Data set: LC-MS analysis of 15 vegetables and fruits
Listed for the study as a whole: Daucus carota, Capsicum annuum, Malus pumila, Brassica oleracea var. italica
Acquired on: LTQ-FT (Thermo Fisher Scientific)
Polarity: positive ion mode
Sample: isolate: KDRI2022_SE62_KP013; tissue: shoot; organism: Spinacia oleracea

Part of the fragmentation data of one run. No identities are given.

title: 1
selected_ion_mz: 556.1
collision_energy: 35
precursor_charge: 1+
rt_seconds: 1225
peak_list:
- productMz: 427.1
  intensity: 100
- productMz: 298.1
  intensity: 59
- productMz: 538.1
  intensity: 21
- productMz: 409.1
  intensity: 6

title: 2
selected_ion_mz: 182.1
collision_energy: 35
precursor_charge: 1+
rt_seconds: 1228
peak_list:
- productMz: 164.9
  intensity: 100
- productMz: 136.0
  intensity: 25

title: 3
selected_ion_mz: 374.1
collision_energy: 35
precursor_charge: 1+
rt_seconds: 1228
peak_list:
- productMz: 182.0
  intensity: 100
- productMz: 164.9
  intensity: 13
- productMz: 136.0
  intensity: 5
- productMz: 123.0
  intensity: 1
- productMz: 356.2
  intensity: 1

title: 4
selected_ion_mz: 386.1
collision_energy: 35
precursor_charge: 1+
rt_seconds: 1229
peak_list:
- productMz: 181.9
  intensity: 100
- productMz: 165.0
  intensity: 14
- productMz: 136.0
  intensity: 5
- productMz: 147.0
  intensity: 3
- productMz: 123.0
  intensity: 1

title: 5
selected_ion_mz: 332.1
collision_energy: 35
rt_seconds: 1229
peak_list:
- productMz: 314.1
  intensity: 100
- productMz: 170.0
  intensity: 8
- productMz: 152.0
  intensity: 6
- productMz: 108.0
  intensity: 2
- productMz: 135.9
  intensity: 2

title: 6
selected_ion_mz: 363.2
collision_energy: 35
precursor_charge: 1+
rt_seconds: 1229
peak_list:
- productMz: 182.0
  intensity: 100
- productMz: 164.9
  intensity: 12
- productMz: 136.0
  intensity: 4
- productMz: 317.0
  intensity: 4
- productMz: 353.8
  intensity: 3
- productMz: 345.0
  intensity: 3
- productMz: 294.7
  intensity: 1
- productMz: 351.7
  intensity: 1
- productMz: 319.0
  intensity: 1

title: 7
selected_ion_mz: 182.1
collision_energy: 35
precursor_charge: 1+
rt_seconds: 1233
peak_list:
- productMz: 164.9
  intensity: 100
- productMz: 135.9
  intensity: 25

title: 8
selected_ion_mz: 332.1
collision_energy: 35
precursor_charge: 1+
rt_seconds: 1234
peak_list:
- productMz: 314.1
  intensity: 100
- productMz: 170.0
  intensity: 8
- productMz: 152.0
  intensity: 8
- productMz: 107.9
  intensity: 2
- productMz: 136.0
  intensity: 2

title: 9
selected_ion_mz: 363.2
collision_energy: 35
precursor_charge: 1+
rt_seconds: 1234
peak_list:
- productMz: 182.0
  intensity: 100
- productMz: 165.0
  intensity: 11
- productMz: 345.0
  intensity: 4
- productMz: 317.0
  intensity: 3
- productMz: 135.9
  intensity: 3
- productMz: 279.8
  intensity: 1
- productMz: 147.0
  intensity: 1
- productMz: 333.2
  intensity: 1
- productMz: 122.8
  intensity: 1
- productMz: 349.3
  intensity: 1
- productMz: 319.5
  intensity: 1

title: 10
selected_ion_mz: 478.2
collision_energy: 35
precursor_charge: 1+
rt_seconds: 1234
peak_list:
- productMz: 182.0
  intensity: 100
- productMz: 164.9
  intensity: 19
- productMz: 146.9
  intensity: 6
- productMz: 331.1
  intensity: 3
- productMz: 135.9
  intensity: 2
- productMz: 339.1
  intensity: 2
- productMz: 460.3
  intensity: 2
- productMz: 313.1
  intensity: 2
- productMz: 433.2
  intensity: 1
- productMz: 286.0
  intensity: 1
- productMz: 259.1
  intensity: 1
- productMz: 381.6
  intensity: 1
- productMz: 300.3
  intensity: 1
- productMz: 229.7
  intensity: 1
- productMz: 397.9
  intensity: 1
- productMz: 220.9
  intensity: 1

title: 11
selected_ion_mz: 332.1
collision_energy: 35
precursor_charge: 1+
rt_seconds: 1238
peak_list:
- productMz: 314.1
  intensity: 100
- productMz: 170.0
  intensity: 8
- productMz: 151.9
  intensity: 7
- productMz: 108.0
  intensity: 2
- productMz: 136.0
  intensity: 2

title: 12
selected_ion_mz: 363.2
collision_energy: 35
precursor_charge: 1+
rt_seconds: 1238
peak_list:
- productMz: 181.9
  intensity: 100
- productMz: 165.0
  intensity: 8
- productMz: 345.0
  intensity: 4
- productMz: 136.0
  intensity: 4
- productMz: 317.3
  intensity: 2
- productMz: 348.3
  intensity: 2
- productMz: 265.0
  intensity: 2
- productMz: 119.1
  intensity: 1
- productMz: 282.9
  intensity: 1
- productMz: 273.0
  intensity: 1
- productMz: 319.0
  intensity: 1
- productMz: 146.9
  intensity: 1
- productMz: 357.4
  intensity: 1
- productMz: 223.2
  intensity: 1
- productMz: 341.5
  intensity: 1
- productMz: 347.0
  intensity: 1
- productMz: 333.3
  intensity: 1
- productMz: 346.2
  intensity: 1

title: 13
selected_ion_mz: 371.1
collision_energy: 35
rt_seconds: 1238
peak_list:
- productMz: 182.0
  intensity: 100
- productMz: 165.0
  intensity: 15
- productMz: 190.0
  intensity: 11
- productMz: 135.9
  intensity: 5
- productMz: 355.0
  intensity: 3
- productMz: 353.3
  intensity: 2
- productMz: 352.7
  intensity: 2
- productMz: 172.0
  intensity: 2
- productMz: 147.0
  intensity: 2
- productMz: 236.9
  intensity: 2
- productMz: 324.8
  intensity: 1
- productMz: 309.2
  intensity: 1
- productMz: 130.0
  intensity: 1

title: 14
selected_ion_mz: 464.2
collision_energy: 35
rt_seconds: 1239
peak_list:
- productMz: 182.0
  intensity: 100
- productMz: 251.9
  intensity: 24
- productMz: 283.0
  intensity: 11
- productMz: 164.9
  intensity: 6
- productMz: 446.3
  intensity: 4
- productMz: 234.0
  intensity: 3
- productMz: 146.8
  intensity: 3
- productMz: 419.4
  intensity: 3
- productMz: 284.1
  intensity: 2
- productMz: 161.9
  intensity: 2
- productMz: 423.0
  intensity: 2
- productMz: 282.3
  intensity: 2
- productMz: 389.3
  intensity: 2
- productMz: 444.2
  intensity: 1
- productMz: 292.3
  intensity: 1
- productMz: 208.3
  intensity: 1
- productMz: 418.1
  intensity: 1

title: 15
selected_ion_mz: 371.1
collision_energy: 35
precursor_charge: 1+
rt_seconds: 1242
peak_list:
- productMz: 182.0
  intensity: 100
- productMz: 190.1
  intensity: 12
- productMz: 165.0
  intensity: 11
- productMz: 135.9
  intensity: 5
- productMz: 147.0
  intensity: 2
- productMz: 353.1
  intensity: 2
- productMz: 355.1
  intensity: 2
- productMz: 237.0
  intensity: 2
- productMz: 324.8
  intensity: 1
- productMz: 123.0
  intensity: 1
- productMz: 209.0
  intensity: 1

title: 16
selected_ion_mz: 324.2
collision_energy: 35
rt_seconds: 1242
peak_list:
- productMz: 268.1
  intensity: 100
- productMz: 212.0
  intensity: 3
- productMz: 132.0
  intensity: 2

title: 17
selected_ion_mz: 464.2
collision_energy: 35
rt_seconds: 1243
peak_list:
- productMz: 182.0
  intensity: 100
- productMz: 252.1
  intensity: 51
- productMz: 282.7
  intensity: 13
- productMz: 165.0
  intensity: 7
- productMz: 446.0
  intensity: 7
- productMz: 389.0
  intensity: 5
- productMz: 146.9
  intensity: 5
- productMz: 283.5
  intensity: 5
- productMz: 332.9
  intensity: 5
- productMz: 417.9
  intensity: 5
- productMz: 335.0
  intensity: 4
- productMz: 331.9
  intensity: 4
- productMz: 234.2
  intensity: 3
- productMz: 327.0
  intensity: 3
- productMz: 137.1
  intensity: 2
- productMz: 388.1
  intensity: 2
- productMz: 443.9
  intensity: 2
- productMz: 213.1
  intensity: 2

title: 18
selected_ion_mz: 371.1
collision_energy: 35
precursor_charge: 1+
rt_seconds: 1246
peak_list:
- productMz: 181.9
  intensity: 100
- productMz: 189.9
  intensity: 13
- productMz: 165.0
  intensity: 11
- productMz: 135.9
  intensity: 7
- productMz: 355.2
  intensity: 3
- productMz: 236.9
  intensity: 3
- productMz: 129.8
  intensity: 3
- productMz: 171.9
  intensity: 2
- productMz: 146.9
  intensity: 2
- productMz: 119.0
  intensity: 2
- productMz: 325.0
  intensity: 1

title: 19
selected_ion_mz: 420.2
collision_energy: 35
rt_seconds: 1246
peak_list:
- productMz: 181.9
  intensity: 100
- productMz: 165.0
  intensity: 15
- productMz: 135.9
  intensity: 6
- productMz: 179.0
  intensity: 5
- productMz: 308.1
  intensity: 4
- productMz: 146.9
  intensity: 2
- productMz: 291.1
  intensity: 1
- productMz: 340.0
  intensity: 1
- productMz: 376.4
  intensity: 1
- productMz: 118.9
  intensity: 1
- productMz: 402.1
  intensity: 1
- productMz: 403.4
  intensity: 1
- productMz: 410.8
  intensity: 1

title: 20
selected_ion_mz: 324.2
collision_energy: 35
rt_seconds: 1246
peak_list:
- productMz: 268.1
  intensity: 100
- productMz: 212.1
  intensity: 3
- productMz: 132.0
  intensity: 2

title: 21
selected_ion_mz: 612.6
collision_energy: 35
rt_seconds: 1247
peak_list:
- productMz: 355.2
  intensity: 100
- productMz: 550.2
  intensity: 67
- productMz: 593.9
  intensity: 62
- productMz: 430.9
  intensity: 41
- productMz: 484.2
  intensity: 30
- productMz: 595.0
  intensity: 21
- productMz: 431.9
  intensity: 20
- productMz: 421.1
  intensity: 19
- productMz: 299.0
  intensity: 15
- productMz: 508.3
  intensity: 13
- productMz: 383.2
  intensity: 11
- productMz: 492.9
  intensity: 8
- productMz: 409.0
  intensity: 8
- productMz: 311.9
  intensity: 8
- productMz: 420.2
  intensity: 6
- productMz: 360.0
  intensity: 6
- productMz: 482.8
  intensity: 6
- productMz: 511.4
  intensity: 6

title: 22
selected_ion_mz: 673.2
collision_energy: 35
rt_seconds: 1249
peak_list:
- productMz: 655.1
  intensity: 100
- productMz: 628.7
  intensity: 27
- productMz: 354.2
  intensity: 24
- productMz: 584.7
  intensity: 22
- productMz: 574.9
  intensity: 20
- productMz: 656.3
  intensity: 20
- productMz: 447.8
  intensity: 20
- productMz: 584.0
  intensity: 19
- productMz: 462.2
  intensity: 17
- productMz: 542.4
  intensity: 16
- productMz: 261.4
  intensity: 12
- productMz: 593.5
  intensity: 9
- productMz: 636.4
  intensity: 9
- productMz: 427.2
  intensity: 6

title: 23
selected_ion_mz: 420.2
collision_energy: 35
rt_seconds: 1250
peak_list:
- productMz: 182.0
  intensity: 100
- productMz: 165.0
  intensity: 15
- productMz: 308.2
  intensity: 6
- productMz: 178.9
  intensity: 5
- productMz: 136.0
  intensity: 4
- productMz: 402.2
  intensity: 3
- productMz: 146.9
  intensity: 2
- productMz: 273.3
  intensity: 2
- productMz: 340.2
  intensity: 2
- productMz: 132.1
  intensity: 2
- productMz: 122.9
  intensity: 1
- productMz: 119.0
  intensity: 1

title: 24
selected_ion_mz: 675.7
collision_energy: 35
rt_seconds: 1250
peak_list:
- productMz: 577.1
  intensity: 100
- productMz: 319.4
  intensity: 57
- productMz: 450.2
  intensity: 52
- productMz: 494.1
  intensity: 52
- productMz: 394.1
  intensity: 39
- productMz: 424.1
  intensity: 38
- productMz: 310.8
  intensity: 37
- productMz: 586.2
  intensity: 37
- productMz: 328.0
  intensity: 22
- productMz: 268.4
  intensity: 19
- productMz: 439.2
  intensity: 10

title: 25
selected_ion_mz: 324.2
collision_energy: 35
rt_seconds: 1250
peak_list:
- productMz: 268.1
  intensity: 100
- productMz: 212.0
  intensity: 3
- productMz: 132.0
  intensity: 3

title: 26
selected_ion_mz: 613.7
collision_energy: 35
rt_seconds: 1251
peak_list:
- productMz: 484.2
  intensity: 100
- productMz: 355.1
  intensity: 79
- productMz: 432.1
  intensity: 20
- productMz: 595.3
  intensity: 19
- productMz: 484.9
  intensity: 10
- productMz: 410.0
  intensity: 9
- productMz: 477.3
  intensity: 7
- productMz: 482.1
  intensity: 6
- productMz: 406.9
  intensity: 5
- productMz: 541.2
  intensity: 5
- productMz: 516.1
  intensity: 3
- productMz: 356.1
  intensity: 3
- productMz: 466.2
  intensity: 3
- productMz: 330.0
  intensity: 3
- productMz: 305.0
  intensity: 3
- productMz: 408.0
  intensity: 3
- productMz: 231.0
  intensity: 3
- productMz: 421.4
  intensity: 2

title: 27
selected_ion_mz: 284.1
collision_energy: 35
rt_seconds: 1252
peak_list:
- productMz: 151.9
  intensity: 100
- productMz: 268.0
  intensity: 1

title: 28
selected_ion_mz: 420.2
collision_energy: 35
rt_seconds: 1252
peak_list:
- productMz: 181.9
  intensity: 100
- productMz: 164.9
  intensity: 19
- productMz: 179.0
  intensity: 8
- productMz: 136.0
  intensity: 5
- productMz: 402.2
  intensity: 5
- productMz: 291.1
  intensity: 4
- productMz: 308.1
  intensity: 4
- productMz: 146.9
  intensity: 3
- productMz: 384.1
  intensity: 2
- productMz: 355.7
  intensity: 2
- productMz: 340.2
  intensity: 2
- productMz: 119.0
  intensity: 2
- productMz: 357.8
  intensity: 1
- productMz: 403.4
  intensity: 1
- productMz: 347.7
  intensity: 1
- productMz: 374.1
  intensity: 1
- productMz: 307.4
  intensity: 1

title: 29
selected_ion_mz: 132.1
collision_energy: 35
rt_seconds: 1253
peak_list:
- productMz: 85.8
  intensity: 100

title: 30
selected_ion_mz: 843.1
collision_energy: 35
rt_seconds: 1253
peak_list:
- productMz: 549.3
  intensity: 100
- productMz: 824.8
  intensity: 85
- productMz: 661.3
  intensity: 77
- productMz: 481.2
  intensity: 43
- productMz: 482.6
  intensity: 36
- productMz: 617.9
  intensity: 20
